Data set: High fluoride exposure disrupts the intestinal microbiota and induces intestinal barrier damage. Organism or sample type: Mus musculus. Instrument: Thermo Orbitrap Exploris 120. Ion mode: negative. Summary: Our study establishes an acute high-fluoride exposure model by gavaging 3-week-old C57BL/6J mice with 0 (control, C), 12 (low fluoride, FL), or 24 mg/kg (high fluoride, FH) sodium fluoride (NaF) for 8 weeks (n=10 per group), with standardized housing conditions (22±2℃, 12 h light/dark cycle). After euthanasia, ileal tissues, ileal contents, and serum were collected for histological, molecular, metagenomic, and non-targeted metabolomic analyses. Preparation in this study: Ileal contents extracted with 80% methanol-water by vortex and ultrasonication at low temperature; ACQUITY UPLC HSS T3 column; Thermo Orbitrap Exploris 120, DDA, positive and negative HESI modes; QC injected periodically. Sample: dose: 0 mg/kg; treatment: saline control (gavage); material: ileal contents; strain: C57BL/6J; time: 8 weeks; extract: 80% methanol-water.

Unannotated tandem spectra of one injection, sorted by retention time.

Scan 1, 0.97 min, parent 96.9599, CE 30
mz <- c(96.9598, 78.9588)
y <- c(1.000, 0.013)

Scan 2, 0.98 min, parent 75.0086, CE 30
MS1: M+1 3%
mz <- c(75.0086, 72.9930, 47.0139)
y <- c(1.000, 0.014, 0.010)

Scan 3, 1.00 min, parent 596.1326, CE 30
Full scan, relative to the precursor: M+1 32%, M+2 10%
mz <- c(416.0612, 415.0583, 325.0120, 307.0016, 279.0066, 236.0007, 180.0661)
y <- c(0.049, 1.000, 0.070, 0.168, 0.032, 0.036, 0.050)

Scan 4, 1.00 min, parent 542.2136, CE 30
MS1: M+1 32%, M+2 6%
mz <- c(462.0920, 180.0867, 180.0663)
y <- c(0.053, 0.043, 1.000)

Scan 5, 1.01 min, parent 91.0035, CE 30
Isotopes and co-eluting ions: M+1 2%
mz <- c(44.9981)
y <- c(1.000)

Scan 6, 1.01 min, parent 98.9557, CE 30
mz <- c(98.9559, 55.0189)
y <- c(1.000, 0.015)

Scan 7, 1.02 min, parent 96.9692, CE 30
mz <- c(78.9589)
y <- c(1.000)

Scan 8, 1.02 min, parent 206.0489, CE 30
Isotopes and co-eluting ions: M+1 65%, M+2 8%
mz <- c(206.0490, 161.0457, 120.0122, 119.0170)
y <- c(0.035, 0.035, 1.000, 0.497)

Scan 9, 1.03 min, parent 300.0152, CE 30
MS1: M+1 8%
mz <- c(220.0285, 218.0123, 142.0510, 96.9599)
y <- c(0.065, 0.055, 0.040, 1.000)

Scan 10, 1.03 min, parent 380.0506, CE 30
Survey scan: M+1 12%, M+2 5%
mz <- c(96.9599)
y <- c(1.000)

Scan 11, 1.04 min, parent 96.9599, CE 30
mz <- c(96.9599, 78.9589)
y <- c(1.000, 0.012)

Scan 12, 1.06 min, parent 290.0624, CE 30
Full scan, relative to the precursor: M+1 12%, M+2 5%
mz <- c(61.9883)
y <- c(1.000)

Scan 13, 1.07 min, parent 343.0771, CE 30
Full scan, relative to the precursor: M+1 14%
mz <- c(115.0034, 71.0138)
y <- c(1.000, 0.185)

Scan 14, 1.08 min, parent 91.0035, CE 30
mz <- c(44.9981)
y <- c(1.000)

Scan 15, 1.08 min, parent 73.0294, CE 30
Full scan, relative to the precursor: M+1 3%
mz <- c(73.0294, 44.9981)
y <- c(1.000, 0.013)

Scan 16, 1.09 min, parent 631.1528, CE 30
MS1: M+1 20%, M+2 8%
mz <- c(96.9600)
y <- c(1.000)

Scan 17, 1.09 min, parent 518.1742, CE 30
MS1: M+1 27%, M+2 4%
mz <- c(266.0887, 251.0779, 150.0419, 135.0309)
y <- c(1.000, 0.955, 0.096, 0.052)

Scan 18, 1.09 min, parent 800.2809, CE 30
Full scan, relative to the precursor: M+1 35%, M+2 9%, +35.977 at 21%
mz <- c(266.0889)
y <- c(1.000)

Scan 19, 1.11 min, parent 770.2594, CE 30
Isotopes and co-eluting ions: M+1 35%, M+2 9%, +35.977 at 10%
mz <- c(266.0890, 251.0781, 150.0425, 135.0317)
y <- c(0.958, 1.000, 0.030, 0.034)

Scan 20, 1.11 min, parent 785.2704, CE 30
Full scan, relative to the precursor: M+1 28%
mz <- c(281.9740, 266.0889, 266.0519, 251.0779, 150.0419)
y <- c(0.045, 1.000, 0.034, 0.098, 0.044)

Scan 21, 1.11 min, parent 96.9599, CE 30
mz <- c(96.9598, 78.9589)
y <- c(1.000, 0.010)

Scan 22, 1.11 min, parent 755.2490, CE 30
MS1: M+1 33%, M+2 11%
mz <- c(252.0809, 251.0780)
y <- c(0.031, 1.000)

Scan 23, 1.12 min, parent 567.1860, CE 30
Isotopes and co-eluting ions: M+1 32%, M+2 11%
mz <- c(437.0932, 436.0913, 333.1117, 320.0444, 315.1024, 304.9964, 300.0531, 274.9871, 251.0779, 244.0266, 135.0312)
y <- c(0.042, 1.000, 0.137, 0.259, 0.053, 0.045, 0.034, 0.073, 0.576, 0.055, 0.085)

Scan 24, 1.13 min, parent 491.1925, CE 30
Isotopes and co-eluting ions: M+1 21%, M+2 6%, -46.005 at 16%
mz <- c(433.2615, 316.1082, 314.0932, 299.0809, 270.1034, 231.0194, 187.0297, 185.0132, 89.9408)
y <- c(0.141, 0.868, 0.081, 0.033, 0.045, 1.000, 0.221, 0.087, 0.034)

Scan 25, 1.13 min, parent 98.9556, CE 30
mz <- c(98.9558, 72.9930, 71.0136, 55.0188)
y <- c(1.000, 0.006, 0.005, 0.035)

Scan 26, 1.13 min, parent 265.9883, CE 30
mz <- c(219.9829, 176.0575, 150.0418)
y <- c(0.293, 0.099, 1.000)

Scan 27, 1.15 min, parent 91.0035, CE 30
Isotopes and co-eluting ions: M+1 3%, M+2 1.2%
mz <- c(44.9981)
y <- c(1.000)

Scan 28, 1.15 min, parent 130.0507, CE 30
mz <- c(130.0510, 88.0402)
y <- c(0.325, 1.000)

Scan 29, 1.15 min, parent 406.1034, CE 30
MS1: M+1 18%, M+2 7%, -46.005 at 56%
mz <- c(373.9845, 294.0272, 234.0087, 231.0486, 231.0195, 216.0512, 199.9691, 187.0301, 185.0147, 174.9558, 156.0300, 153.9642, 145.9916, 145.9310, 145.0135, 126.0197, 112.9372, 99.9860, 96.9599, 89.0243)
y <- c(0.396, 0.186, 0.093, 0.048, 1.000, 0.113, 0.096, 0.228, 0.081, 0.036, 0.086, 0.046, 0.058, 0.152, 0.030, 0.037, 0.076, 0.033, 0.157, 0.033)

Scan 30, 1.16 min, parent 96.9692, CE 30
mz <- c(78.9589)
y <- c(1.000)

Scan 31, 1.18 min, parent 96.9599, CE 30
mz <- c(96.9598, 78.9588)
y <- c(1.000, 0.011)

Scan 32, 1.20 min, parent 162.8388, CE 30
mz <- c(162.8388, 119.0502, 91.0556, 59.0138, 48.0245)
y <- c(1.000, 0.026, 0.021, 0.030, 0.012)

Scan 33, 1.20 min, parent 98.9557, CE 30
mz <- c(98.9559, 72.9931, 55.0188)
y <- c(1.000, 0.005, 0.023)

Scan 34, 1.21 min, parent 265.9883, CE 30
mz <- c(237.9929, 219.9830, 176.0576, 150.0418, 134.8939)
y <- c(0.084, 0.526, 0.089, 1.000, 0.038)

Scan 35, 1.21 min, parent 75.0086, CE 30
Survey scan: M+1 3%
mz <- c(75.0086, 72.9930)
y <- c(1.000, 0.014)

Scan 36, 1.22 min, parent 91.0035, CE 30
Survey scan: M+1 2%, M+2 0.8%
mz <- c(44.9981)
y <- c(1.000)

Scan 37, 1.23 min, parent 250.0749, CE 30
mz <- c(232.0272, 163.0431, 161.0466, 135.0308, 124.0074, 120.0122, 96.9597, 79.9477)
y <- c(0.037, 0.169, 0.054, 0.623, 0.151, 1.000, 0.042, 0.037)

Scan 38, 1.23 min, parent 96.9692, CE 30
mz <- c(78.9590)
y <- c(1.000)

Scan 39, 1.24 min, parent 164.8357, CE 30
mz <- c(164.8357, 161.8084, 147.0448, 136.9323, 133.9858, 121.0651, 96.9599, 93.0345, 80.9651, 79.9571)
y <- c(1.000, 0.022, 0.117, 0.038, 0.040, 0.023, 0.215, 0.023, 0.180, 0.066)

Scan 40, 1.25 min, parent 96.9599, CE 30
mz <- c(96.9599, 78.9589)
y <- c(1.000, 0.011)

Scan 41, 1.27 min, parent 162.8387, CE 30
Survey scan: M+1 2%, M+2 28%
mz <- c(162.8386, 119.0500, 91.0551, 73.0293, 59.0137, 44.9981)
y <- c(1.000, 0.009, 0.013, 0.005, 0.010, 0.006)

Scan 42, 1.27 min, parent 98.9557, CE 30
mz <- c(98.9559, 72.9928, 71.0144, 60.9751, 55.0190)
y <- c(1.000, 0.008, 0.006, 0.005, 0.030)

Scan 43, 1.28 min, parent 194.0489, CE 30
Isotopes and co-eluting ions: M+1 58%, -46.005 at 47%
mz <- c(194.0488, 150.8999, 132.9453, 106.9809, 96.9599)
y <- c(1.000, 0.103, 0.025, 0.027, 0.776)

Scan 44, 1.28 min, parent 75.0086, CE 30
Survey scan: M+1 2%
mz <- c(75.0086, 72.9930)
y <- c(1.000, 0.016)

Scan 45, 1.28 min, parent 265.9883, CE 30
mz <- c(237.9938, 219.9829, 176.0575, 150.0419, 134.8941)
y <- c(0.091, 0.563, 0.104, 1.000, 0.040)

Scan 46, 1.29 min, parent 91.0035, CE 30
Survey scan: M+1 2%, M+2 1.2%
mz <- c(44.9981)
y <- c(1.000)

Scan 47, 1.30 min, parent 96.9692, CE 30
mz <- c(78.9588)
y <- c(1.000)

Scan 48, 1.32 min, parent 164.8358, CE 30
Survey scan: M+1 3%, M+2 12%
mz <- c(164.8358, 147.0444, 121.0297, 120.0455, 96.9600, 83.9198, 80.9650, 79.9572, 76.0474)
y <- c(1.000, 0.074, 0.016, 0.024, 0.146, 0.014, 0.092, 0.064, 0.015)

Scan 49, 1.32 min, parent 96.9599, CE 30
mz <- c(96.9598, 78.9589)
y <- c(1.000, 0.012)

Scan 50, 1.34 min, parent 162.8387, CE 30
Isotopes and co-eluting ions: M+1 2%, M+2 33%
mz <- c(162.8386, 119.0502, 91.0550, 59.0137)
y <- c(1.000, 0.008, 0.010, 0.009)

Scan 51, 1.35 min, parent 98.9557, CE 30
mz <- c(98.9559, 72.9928, 71.0134, 55.0189)
y <- c(1.000, 0.018, 0.010, 0.034)

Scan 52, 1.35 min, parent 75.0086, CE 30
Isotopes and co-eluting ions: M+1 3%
mz <- c(75.0086, 72.9931)
y <- c(1.000, 0.013)

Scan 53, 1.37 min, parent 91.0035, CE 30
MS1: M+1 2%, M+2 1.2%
mz <- c(44.9981)
y <- c(1.000)

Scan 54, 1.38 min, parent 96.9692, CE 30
mz <- c(78.9589)
y <- c(1.000)

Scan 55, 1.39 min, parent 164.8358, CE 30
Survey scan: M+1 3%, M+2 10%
mz <- c(164.8358, 147.0447, 136.9322, 133.9865, 121.9747, 96.9671, 96.9600, 93.0344, 80.9651, 79.9573, 49.9691)
y <- c(1.000, 0.063, 0.017, 0.017, 0.011, 0.014, 0.089, 0.021, 0.049, 0.030, 0.012)

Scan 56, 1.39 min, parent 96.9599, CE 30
mz <- c(96.9598, 78.9589)
y <- c(1.000, 0.014)

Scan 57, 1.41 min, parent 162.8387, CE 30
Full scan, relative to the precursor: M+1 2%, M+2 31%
mz <- c(162.8386, 119.0499, 91.0550, 59.0137)
y <- c(1.000, 0.006, 0.010, 0.007)

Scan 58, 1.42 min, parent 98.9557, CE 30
mz <- c(98.9559, 72.9931, 68.9421, 55.0190, 54.9769)
y <- c(1.000, 0.008, 0.007, 0.038, 0.007)

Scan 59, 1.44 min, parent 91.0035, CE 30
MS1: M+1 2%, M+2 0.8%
mz <- c(44.9981)
y <- c(1.000)

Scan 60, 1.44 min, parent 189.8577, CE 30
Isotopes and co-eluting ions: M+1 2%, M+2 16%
mz <- c(189.8578, 161.8755, 146.9386, 143.8649, 102.9485, 61.9883)
y <- c(0.135, 0.096, 0.049, 1.000, 0.169, 0.088)
